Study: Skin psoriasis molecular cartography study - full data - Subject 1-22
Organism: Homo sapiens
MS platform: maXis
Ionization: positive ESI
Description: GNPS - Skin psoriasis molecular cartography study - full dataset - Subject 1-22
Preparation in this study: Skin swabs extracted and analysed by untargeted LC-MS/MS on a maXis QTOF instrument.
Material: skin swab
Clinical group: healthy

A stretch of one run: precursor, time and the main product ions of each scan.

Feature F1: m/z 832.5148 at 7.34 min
(117.0895 | 4)
(227.1263 | 4)
(245.1422 | 3)
(249.1420 | 3)
(281.2382 | 3)
(493.3411 | 4)
(505.2312 | 3)
(544.2932 | 4)
(732.5532 | 3)
(735.5205 | 100)
(736.5307 | 37)
(737.5278 | 12)
(738.5369 | 5)

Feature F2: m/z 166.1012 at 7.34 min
(107.0871 | 86)
(121.0901 | 53)
(124.0874 | 74)
(124.1253 | 21)
(125.0846 | 83)
(147.0791 | 100)
(150.0653 | 81)
(151.0084 | 71)

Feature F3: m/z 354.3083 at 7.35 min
(93.0348 | 4)
(117.0729 | 4)
(131.0883 | 3)
(147.0835 | 4)
(252.2336 | 3)
(296.1183 | 3)
(313.2936 | 12)
(314.2984 | 7)
(331.3030 | 100)
(332.3031 | 21)
(333.2995 | 6)
(349.3156 | 10)

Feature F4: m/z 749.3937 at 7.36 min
(157.0843 | 23)
(163.1093 | 25)
(239.0872 | 28)
(239.1561 | 27)
(272.0963 | 19)
(275.0141 | 19)
(303.1385 | 20)
(305.3260 | 19)
(306.1606 | 30)
(310.1879 | 21)
(310.2575 | 23)
(325.2090 | 20)
(421.2574 | 19)
(479.2899 | 18)
(532.2525 | 19)
(629.2986 | 18)
(629.4595 | 100)
(630.4589 | 43)
(645.4527 | 35)
(647.4698 | 20)
(648.4854 | 45)
(649.4823 | 37)
(650.4821 | 32)
(668.3192 | 18)
(669.5308 | 44)
(671.5118 | 21)
(691.4439 | 19)
(703.4428 | 20)

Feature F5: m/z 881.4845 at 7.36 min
(86.0970 | 5)
(133.0856 | 9)
(162.9979 | 4)
(188.1481 | 4)
(195.0982 | 4)
(222.1267 | 3)
(255.0887 | 5)
(256.8256 | 3)
(272.0371 | 6)
(323.1369 | 5)
(349.9533 | 7)
(372.2490 | 4)
(396.1473 | 3)
(409.2114 | 4)
(444.1929 | 4)
(481.2607 | 3)
(552.3615 | 5)
(713.3516 | 3)
(734.1604 | 3)
(761.5425 | 10)
(762.5399 | 7)
(762.5953 | 4)
(780.5474 | 5)
(781.5485 | 6)
(801.6070 | 7)
(836.3557 | 4)
(861.5000 | 4)
(881.4942 | 100)

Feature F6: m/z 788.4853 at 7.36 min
(156.9887 | 5)
(169.0759 | 7)
(177.1122 | 12)
(184.0703 | 6)
(193.2018 | 8)
(195.1221 | 7)
(197.0854 | 7)
(223.0869 | 10)
(239.1639 | 7)
(310.2880 | 8)
(311.2888 | 6)
(317.1765 | 8)
(325.1866 | 6)
(335.2558 | 5)
(383.2087 | 6)
(417.3213 | 5)
(501.2530 | 6)
(515.2742 | 5)
(537.4405 | 6)
(639.4294 | 5)
(691.4989 | 100)
(692.4997 | 62)
(693.5018 | 9)
(694.4944 | 5)
(709.0729 | 7)
(750.4052 | 5)
(771.4694 | 8)
(785.0303 | 6)

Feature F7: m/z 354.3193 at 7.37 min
(99.0595 | 6)
(117.0741 | 4)
(121.0577 | 3)
(127.0548 | 3)
(131.0870 | 6)
(133.0803 | 3)
(145.0996 | 3)
(164.9163 | 3)
(230.1341 | 5)
(245.2290 | 3)
(268.0464 | 5)
(280.1139 | 3)
(291.1289 | 3)
(291.2642 | 3)
(295.1167 | 4)
(313.2959 | 17)
(314.2904 | 6)
(331.3013 | 97)
(332.3092 | 19)
(333.3043 | 10)
(339.1745 | 3)
(349.3135 | 12)
(350.3744 | 3)
(354.3195 | 100)

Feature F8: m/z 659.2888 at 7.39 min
(107.0896 | 14)
(161.1112 | 10)
(174.1595 | 8)
(176.1209 | 9)
(195.1773 | 11)
(211.1104 | 7)
(245.1464 | 6)
(250.1515 | 11)
(286.1310 | 8)
(295.1055 | 10)
(311.1358 | 12)
(315.2528 | 7)
(336.0073 | 8)
(338.0266 | 8)
(348.1613 | 7)
(355.1726 | 8)
(365.1476 | 7)
(367.2443 | 11)
(394.0735 | 9)
(458.1892 | 8)
(497.3041 | 8)
(541.4045 | 8)
(577.4600 | 7)
(598.3651 | 6)
(616.4294 | 10)
(639.3067 | 7)
(639.3793 | 6)
(659.2842 | 100)

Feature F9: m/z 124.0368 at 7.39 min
(123.0851 | 5)
(124.0391 | 13)
(124.0877 | 100)
(124.2404 | 1)

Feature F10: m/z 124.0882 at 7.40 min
(109.0473 | 5)
(124.0865 | 100)

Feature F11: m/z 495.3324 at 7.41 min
(89.0583 | 32)
(102.0617 | 26)
(110.1070 | 21)
(133.0869 | 100)
(134.0870 | 20)
(176.1534 | 13)
(177.1058 | 19)
(179.1313 | 13)
(205.1424 | 18)
(213.2233 | 17)
(227.1166 | 14)
(237.1379 | 19)
(258.2584 | 13)
(261.2203 | 18)
(283.1800 | 13)
(301.1808 | 14)
(309.2831 | 13)
(313.3188 | 14)
(381.2853 | 20)
(392.2248 | 17)
(424.0034 | 19)
(433.2507 | 19)
(439.2757 | 19)
(439.3165 | 17)
(445.3848 | 24)
(449.2657 | 17)
(493.3515 | 36)
(495.3336 | 59)

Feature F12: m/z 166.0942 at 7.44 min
(107.0499 | 28)
(124.0839 | 40)
(125.0847 | 23)
(166.0966 | 100)

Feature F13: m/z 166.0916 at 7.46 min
(103.9696 | 24)
(124.0930 | 27)
(125.0721 | 29)
(125.0925 | 100)
(144.9793 | 29)
(149.0757 | 30)

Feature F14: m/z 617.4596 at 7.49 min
(85.0995 | 8)
(89.0595 | 6)
(111.1166 | 6)
(117.0918 | 8)
(125.1317 | 6)
(133.0867 | 11)
(145.1018 | 6)
(155.1785 | 6)
(161.1361 | 8)
(177.1141 | 9)
(210.1277 | 5)
(221.1390 | 10)
(221.1606 | 5)
(225.1018 | 6)
(238.1702 | 5)
(248.9178 | 7)
(257.1320 | 9)
(289.1561 | 5)
(300.2011 | 6)
(318.0515 | 6)
(327.1952 | 5)
(346.9507 | 5)
(419.2322 | 6)
(443.3549 | 5)
(463.2603 | 5)
(590.3652 | 6)
(615.4299 | 12)
(617.4619 | 100)

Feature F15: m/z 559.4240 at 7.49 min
(85.0910 | 52)
(95.0859 | 57)
(115.0800 | 73)
(211.0920 | 53)
(216.1134 | 100)
(224.0725 | 42)
(233.1624 | 38)
(239.1488 | 77)
(241.1241 | 54)
(256.2794 | 41)
(265.2425 | 61)
(269.1330 | 38)
(332.2009 | 24)
(400.2800 | 43)
(419.2158 | 22)
(421.2295 | 35)
(437.3045 | 35)
(459.1321 | 36)
(463.3861 | 29)
(556.4586 | 27)
(557.3813 | 28)

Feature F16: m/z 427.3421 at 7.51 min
(149.0231 | 9)
(159.1046 | 9)
(163.0696 | 6)
(169.0399 | 9)
(221.1069 | 5)
(251.1760 | 6)
(311.2949 | 4)
(324.3261 | 11)
(325.3215 | 12)
(329.2802 | 6)
(393.3568 | 6)
(411.3518 | 8)
(411.3804 | 6)
(425.2946 | 5)
(425.3294 | 4)
(427.3409 | 100)

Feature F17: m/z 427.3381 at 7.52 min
(119.0859 | 68)
(135.1094 | 28)
(185.1345 | 44)
(191.1767 | 39)
(211.1402 | 35)
(223.1513 | 33)
(233.1544 | 25)
(234.1526 | 38)
(255.2214 | 44)
(295.1570 | 26)
(300.2582 | 29)
(324.3287 | 100)
(325.3272 | 65)
(326.3354 | 41)
(327.3184 | 42)
(358.1392 | 8)
(366.1030 | 26)
(369.3068 | 37)
(375.1721 | 37)
(390.2626 | 25)
(411.3570 | 55)
(425.3271 | 32)

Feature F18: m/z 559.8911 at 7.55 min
(89.0564 | 15)
(90.0608 | 11)
(117.0917 | 15)
(121.0182 | 11)
(133.0816 | 100)
(155.1773 | 12)
(166.0889 | 14)
(177.1105 | 61)
(186.1119 | 10)
(221.1391 | 21)
(224.0769 | 11)
(226.2542 | 16)
(269.2817 | 15)
(301.2037 | 12)
(309.1978 | 14)
(313.3041 | 18)
(327.2046 | 10)
(333.1881 | 10)
(377.2111 | 38)
(378.2199 | 12)
(421.2405 | 13)
(428.2869 | 13)
(457.3181 | 16)
(551.3815 | 19)
(551.8712 | 13)
(557.4152 | 14)
(557.9169 | 17)
(559.8887 | 59)

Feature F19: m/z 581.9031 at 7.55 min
(89.0580 | 38)
(113.0559 | 20)
(133.0859 | 87)
(144.0738 | 20)
(177.1108 | 60)
(239.0970 | 25)
(239.1490 | 38)
(243.1459 | 21)
(249.1640 | 19)
(263.1417 | 20)
(283.1725 | 23)
(289.1475 | 22)
(289.1750 | 21)
(296.1846 | 22)
(309.1930 | 21)
(311.2922 | 100)
(313.3114 | 37)
(331.1818 | 24)
(333.1891 | 26)
(357.3423 | 30)
(377.2158 | 23)
(388.2934 | 23)
(458.7808 | 25)
(497.9532 | 23)
(569.3250 | 22)
(570.9221 | 38)
(573.3899 | 44)
(574.3914 | 21)

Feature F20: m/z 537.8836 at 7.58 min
(89.0598 | 45)
(90.0672 | 14)
(133.0862 | 100)
(134.0869 | 14)
(154.1729 | 17)
(177.1149 | 27)
(221.1355 | 14)
(222.1477 | 18)
(225.2618 | 24)
(254.1487 | 15)
(270.2958 | 13)
(285.0013 | 18)
(287.1507 | 14)
(300.2342 | 19)
(311.2927 | 22)
(313.3048 | 14)
(314.2780 | 16)
(322.2437 | 13)
(373.2318 | 15)
(419.2272 | 15)
(441.3202 | 17)
(459.2871 | 15)
(500.3725 | 14)
(507.3481 | 14)
(525.2859 | 45)
(535.3818 | 13)
(536.3548 | 15)
(537.8765 | 35)

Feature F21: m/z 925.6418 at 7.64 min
(167.9399 | 4)
(250.9088 | 5)
(259.9359 | 5)
(353.2096 | 3)
(403.9724 | 3)
(433.9374 | 4)
(454.9526 | 4)
(507.3815 | 3)
(565.9799 | 7)
(657.9799 | 3)
(677.9784 | 12)
(789.9990 | 12)
(790.9890 | 9)
(922.0153 | 100)
(923.0065 | 36)
(923.9924 | 4)
(924.0314 | 6)
(925.6440 | 43)

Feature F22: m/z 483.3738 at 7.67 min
(95.0826 | 7)
(97.1027 | 10)
(98.1054 | 4)
(109.0984 | 8)
(119.0910 | 6)
(124.0843 | 5)
(127.1510 | 9)
(135.0754 | 8)
(167.0779 | 7)
(171.1020 | 9)
(189.1186 | 9)
(220.1191 | 7)
(253.1376 | 6)
(292.1247 | 9)
(294.1755 | 8)
(310.0195 | 7)
(436.3658 | 5)
(476.6502 | 4)
(480.5106 | 7)
(481.3582 | 27)
(483.3709 | 100)

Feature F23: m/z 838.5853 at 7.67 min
(89.0620 | 12)
(133.0841 | 6)
(151.0502 | 10)
(163.1161 | 7)
(197.0812 | 4)
(257.1151 | 4)
(279.1549 | 8)
(308.1105 | 7)
(309.2036 | 7)
(311.2927 | 4)
(349.3314 | 5)
(523.3573 | 4)
(525.0809 | 4)
(555.2902 | 6)
(557.0312 | 5)
(563.4097 | 5)
(565.3171 | 5)
(647.4286 | 4)
(651.4642 | 6)
(667.3203 | 4)
(683.3965 | 4)
(745.4253 | 4)
(749.4877 | 7)
(757.5115 | 7)
(811.4429 | 5)
(835.5663 | 6)
(836.5991 | 4)
(838.5919 | 100)

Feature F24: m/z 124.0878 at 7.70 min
(123.0901 | 6)
(123.9652 | 9)
(124.0358 | 17)
(124.0858 | 100)

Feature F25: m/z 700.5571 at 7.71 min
(87.0436 | 12)
(89.0576 | 10)
(133.0884 | 13)
(177.1144 | 14)
(178.1146 | 9)
(196.0985 | 6)
(227.1166 | 8)
(236.0153 | 8)
(247.2402 | 12)
(295.1154 | 7)
(313.3018 | 9)
(317.1656 | 8)
(361.2163 | 9)
(371.2185 | 8)
(409.2844 | 8)
(411.2436 | 7)
(420.3742 | 8)
(459.2568 | 8)
(464.2718 | 12)
(464.4014 | 7)
(523.3608 | 12)
(539.8225 | 7)
(584.3573 | 10)
(591.3670 | 7)
(655.9683 | 8)
(683.5198 | 28)
(697.5175 | 9)
(700.5626 | 100)

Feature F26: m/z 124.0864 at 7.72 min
(123.0939 | 16)
(124.0373 | 12)
(124.0857 | 100)

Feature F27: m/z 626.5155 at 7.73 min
(149.1267 | 32)
(171.0159 | 40)
(171.1096 | 22)
(185.1322 | 52)
(185.9443 | 23)
(195.1785 | 28)
(213.2214 | 21)
(226.0827 | 21)
(245.1387 | 35)
(293.2238 | 35)
(301.0273 | 30)
(301.2613 | 21)
(311.3029 | 42)
(315.2264 | 23)
(340.2634 | 21)
(359.2087 | 23)
(371.1775 | 21)
(375.3004 | 29)
(385.1930 | 27)
(393.3080 | 29)
(427.2896 | 23)
(441.3293 | 25)
(467.3411 | 21)
(611.4574 | 22)
(623.0523 | 99)
(624.0307 | 67)
(624.4481 | 35)
(626.5129 | 100)

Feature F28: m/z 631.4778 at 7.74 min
(107.0857 | 7)
(113.0931 | 5)
(127.1544 | 8)
(133.0846 | 6)
(160.1223 | 8)
(170.1333 | 6)
(173.1313 | 9)
(177.1217 | 7)
(227.1249 | 9)
(239.1542 | 6)
(240.0985 | 5)
(267.1717 | 5)
(275.2650 | 6)
(295.2106 | 6)
(317.1739 | 6)
(322.2232 | 5)
(325.3145 | 7)
(327.2020 | 6)
(330.2406 | 9)
(425.3284 | 8)
(427.3419 | 7)
(441.3288 | 8)
(443.3451 | 12)
(444.3502 | 6)
(484.3674 | 6)
(628.4404 | 6)
(629.4854 | 6)
(631.4729 | 100)

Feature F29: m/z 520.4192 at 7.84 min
(165.1362 | 20)
(195.0561 | 18)
(237.0772 | 23)
(238.9591 | 19)
(239.1421 | 12)
(250.8786 | 18)
(309.2467 | 12)
(309.2777 | 100)
(310.2760 | 32)
(311.2863 | 15)
(325.9015 | 16)
(330.9702 | 30)
(401.1339 | 19)
(411.0340 | 14)
(437.3619 | 12)
(460.2785 | 22)
(501.3465 | 13)
(502.1386 | 12)
(503.4086 | 32)
(520.4175 | 68)

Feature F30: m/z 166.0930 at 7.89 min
(107.0608 | 6)
(107.8983 | 4)
(123.0981 | 9)
(124.0878 | 16)
(125.0717 | 7)
(149.0829 | 5)
(166.0968 | 100)

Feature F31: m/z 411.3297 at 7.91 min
(94.0749 | 4)
(109.0640 | 3)
(111.0795 | 6)
(123.1210 | 4)
(147.1135 | 4)
(169.1029 | 3)
(193.1585 | 100)
(194.1599 | 14)
(267.0845 | 3)
(396.2973 | 3)
(411.3286 | 15)

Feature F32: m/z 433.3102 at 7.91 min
(103.0504 | 25)
(121.0373 | 16)
(129.9639 | 11)
(157.0962 | 9)
(164.1113 | 15)
(165.1242 | 14)
(173.9886 | 9)
(215.1399 | 55)
(215.1863 | 10)
(242.1687 | 9)
(247.2455 | 13)
(267.2244 | 3)
(269.1299 | 13)
(332.0142 | 8)
(339.3112 | 7)
(409.2795 | 13)
(430.3696 | 8)
(433.3130 | 100)

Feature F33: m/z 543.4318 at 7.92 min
(109.0672 | 65)
(123.0804 | 65)
(133.0877 | 85)
(147.0962 | 100)
(205.1955 | 83)
(214.1209 | 51)
(229.1985 | 63)
(270.2378 | 28)
(291.0617 | 86)
(353.1539 | 42)
(385.2294 | 36)
(441.9793 | 63)
(442.3112 | 22)
(447.2905 | 26)
(451.3464 | 68)
(482.3426 | 47)
(484.4057 | 79)
(485.3149 | 50)
(509.3875 | 36)
(528.3835 | 42)
(541.3589 | 53)

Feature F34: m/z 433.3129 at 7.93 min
(103.0447 | 19)
(156.9933 | 6)
(215.1387 | 20)
(256.1650 | 10)
(259.1234 | 10)
(281.1380 | 16)
(297.2249 | 16)
(307.2175 | 11)
(309.2814 | 6)
(313.2802 | 12)
(320.9238 | 20)
(335.1295 | 12)
(410.2675 | 15)
(433.3132 | 100)

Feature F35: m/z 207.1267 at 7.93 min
(123.0772 | 8)
(124.0876 | 15)
(150.0662 | 11)
(161.1085 | 19)
(165.1127 | 100)
(166.1165 | 19)
(191.0981 | 13)

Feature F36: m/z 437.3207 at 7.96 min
(111.1195 | 14)
(133.0947 | 11)
(216.1366 | 5)
(435.3581 | 8)
(437.3199 | 100)

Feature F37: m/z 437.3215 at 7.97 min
(93.0693 | 9)
(111.0857 | 10)
(112.0505 | 5)
(169.0414 | 10)
(198.1381 | 8)
(269.1377 | 6)
(325.1510 | 3)
(383.3239 | 3)
(385.2054 | 7)
(405.2684 | 7)
(419.3552 | 5)
(435.3189 | 10)
(437.3223 | 100)

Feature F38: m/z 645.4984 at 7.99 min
(111.0804 | 31)
(133.0861 | 46)
(137.0078 | 37)
(155.0799 | 28)
(157.0832 | 30)
(173.0120 | 29)
(177.1126 | 60)
(178.1124 | 23)
(223.0883 | 24)
(223.1503 | 27)
(227.1246 | 49)
(253.2943 | 28)
(261.1050 | 29)
(269.1476 | 28)
(283.1738 | 27)
(290.9928 | 28)
(343.2715 | 29)
(355.2028 | 31)
(373.2237 | 26)
(373.3023 | 26)
(607.4415 | 30)
(609.4576 | 33)
(642.4073 | 37)
(642.4579 | 33)
(642.9260 | 100)
(643.4240 | 42)
(643.4725 | 45)
(643.5840 | 32)

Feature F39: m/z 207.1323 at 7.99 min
(109.0437 | 57)
(124.0857 | 31)
(148.0889 | 40)
(165.1144 | 100)
(166.0952 | 26)

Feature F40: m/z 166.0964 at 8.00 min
(124.0881 | 24)
(124.2701 | 2)
(166.0984 | 100)

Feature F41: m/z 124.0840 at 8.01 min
(107.0623 | 1)
(124.0860 | 100)

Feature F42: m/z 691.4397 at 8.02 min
(191.1294 | 2)
(209.0782 | 4)
(210.0854 | 2)
(211.1066 | 2)
(233.1780 | 4)
(244.2216 | 2)
(245.1313 | 3)
(283.2591 | 2)
(291.2086 | 2)
(309.2831 | 6)
(382.2885 | 3)
(389.2583 | 3)
(435.1984 | 2)
(436.1862 | 4)
(465.3423 | 3)
(472.8031 | 2)
(483.3698 | 3)
(487.3469 | 2)
(503.3279 | 6)
(539.1751 | 3)
(646.3816 | 2)
(648.3984 | 2)
(671.4578 | 2)
(688.4496 | 2)
(689.4124 | 5)
(689.4586 | 10)
(689.5171 | 3)
(691.4370 | 100)

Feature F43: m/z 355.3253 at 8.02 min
(95.0154 | 8)
(99.0620 | 6)
(100.0708 | 5)
(105.0393 | 5)
(107.0510 | 4)
(109.0661 | 4)
(111.1171 | 4)
(113.0769 | 9)
(113.1283 | 4)
(117.0759 | 4)
(131.0853 | 6)
(145.1002 | 4)
(167.1129 | 3)
(169.0356 | 4)
(195.2136 | 4)
(267.2562 | 4)
(296.3060 | 5)
(313.2938 | 17)
(314.2914 | 11)
(331.3037 | 100)
(332.3004 | 30)
(333.3120 | 7)
(349.3113 | 8)
(350.3146 | 5)
(353.1492 | 7)
(353.2568 | 4)
(353.2819 | 6)
(355.3247 | 20)

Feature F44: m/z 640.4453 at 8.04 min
(97.0973 | 100)
(101.0690 | 46)
(115.0730 | 50)
(133.0922 | 60)
(175.0986 | 44)
(187.1475 | 64)
(198.0792 | 46)
(221.1340 | 46)
(253.2842 | 74)
(259.1112 | 68)
(283.2661 | 43)
(303.1521 | 45)
(312.1270 | 46)
(333.1909 | 47)
(337.1553 | 69)
(349.1619 | 55)
(356.1123 | 43)
(363.1650 | 46)
(391.3122 | 49)
(463.2483 | 52)
(469.3594 | 51)
(517.3417 | 49)
(523.4061 | 50)
(570.3388 | 59)
(591.3420 | 43)
(624.5236 | 49)
(637.3923 | 50)
(638.6080 | 59)

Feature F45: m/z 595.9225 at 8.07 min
(85.0998 | 43)
(111.1172 | 41)
(117.0897 | 40)
(133.0873 | 53)
(139.0768 | 45)
(167.1136 | 46)
(177.1137 | 100)
(179.1106 | 58)
(215.1403 | 42)
(217.1001 | 58)
(232.1297 | 49)
(237.1614 | 52)
(243.1194 | 39)
(265.1679 | 39)
(297.3216 | 40)
(329.3050 | 47)
(385.2737 | 40)
(391.1881 | 39)
(421.3828 | 40)
(440.0828 | 40)
(481.3884 | 40)
(523.2612 | 44)
(527.4163 | 49)
(569.3155 | 40)
(579.4857 | 41)
(580.4967 | 47)
(593.4441 | 64)

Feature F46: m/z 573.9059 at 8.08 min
(98.1045 | 27)
(117.0984 | 39)
(133.0881 | 100)
(166.0890 | 33)
(177.1118 | 71)
(179.1243 | 25)
(183.2094 | 27)
(193.1229 | 27)
(217.1051 | 27)
(221.1400 | 51)
(243.1233 | 24)
(259.1226 | 29)
(283.1766 | 25)
(309.1872 | 32)
(327.2073 | 26)
(333.1804 | 49)
(341.3270 | 34)
(385.3604 | 41)
(421.2369 | 45)
(483.2782 | 29)
(525.2830 | 33)
(544.4139 | 31)
(565.3999 | 43)
(565.8886 | 30)
(567.2905 | 28)
(569.3007 | 36)
(569.3304 | 36)
(573.9057 | 37)

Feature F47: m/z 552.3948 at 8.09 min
(89.0618 | 23)
(115.1115 | 100)
(117.0926 | 31)
(133.0868 | 71)
(173.1496 | 25)
(177.1104 | 100)
(199.0898 | 29)
(214.1560 | 23)
(221.1412 | 21)
(231.2024 | 22)
(253.2977 | 20)
(254.1440 | 32)
(283.1718 | 21)
(341.3367 | 40)
(377.2065 | 24)
(377.2320 | 35)
(378.2206 | 34)
(385.3658 | 40)
(417.2453 | 32)
(421.2366 | 23)
(543.3745 | 43)
(543.8707 | 46)
(549.3691 | 29)
(550.6227 | 34)
(552.3948 | 52)

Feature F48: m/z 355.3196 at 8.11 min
(95.0161 | 4)
(97.0998 | 5)
(99.0622 | 5)
(101.0404 | 3)
(113.0810 | 3)
(118.0745 | 6)
(141.1050 | 3)
(152.0068 | 4)
(159.1156 | 3)
(161.1052 | 5)
(313.2910 | 20)
(314.2930 | 7)
(331.3009 | 100)
(332.3052 | 18)
(333.3108 | 6)
(349.3159 | 9)
(355.3187 | 17)

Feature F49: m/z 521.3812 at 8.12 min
(85.1036 | 23)
(123.0394 | 19)
(133.0883 | 6)
(190.9057 | 22)
(209.1098 | 7)
(238.1911 | 19)
(243.0179 | 20)
(251.1620 | 14)
(313.2789 | 12)
(337.2342 | 14)
(343.3316 | 7)
(363.8972 | 17)
(377.2118 | 10)
(377.8142 | 18)
(397.2435 | 21)
(463.4096 | 10)
(503.4163 | 18)
(518.3616 | 20)
(519.3719 | 41)
(519.4233 | 12)
(521.3848 | 100)

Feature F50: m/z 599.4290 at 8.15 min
(115.0755 | 26)
(123.0791 | 18)
(141.0943 | 18)
(165.1104 | 9)
(166.1008 | 12)
(175.1296 | 11)
(258.1877 | 14)
(278.2560 | 17)
(298.2775 | 12)
(299.3062 | 12)
(387.2412 | 6)
(409.3302 | 11)
(501.3858 | 12)
(523.3946 | 14)
(547.4200 | 9)
(560.4900 | 9)
(565.4189 | 11)
(579.4231 | 11)
(581.4638 | 11)
(597.5397 | 35)
(599.4319 | 100)

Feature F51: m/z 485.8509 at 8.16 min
(99.0804 | 83)
(133.0880 | 68)
(141.1644 | 66)
(153.1662 | 52)
(157.0989 | 42)
(177.1164 | 39)
(183.2117 | 91)
(193.1184 | 55)
(211.1320 | 98)
(258.1170 | 58)
(281.1105 | 57)
(309.1949 | 74)
(334.1891 | 49)
(339.2816 | 47)
(340.2088 | 49)
(341.2167 | 48)
(411.3417 | 67)
(469.3828 | 57)
(477.4764 | 28)
(477.8529 | 43)
(480.8156 | 22)
(481.2539 | 100)
(483.4055 | 47)
(484.2155 | 47)
(484.2783 | 34)
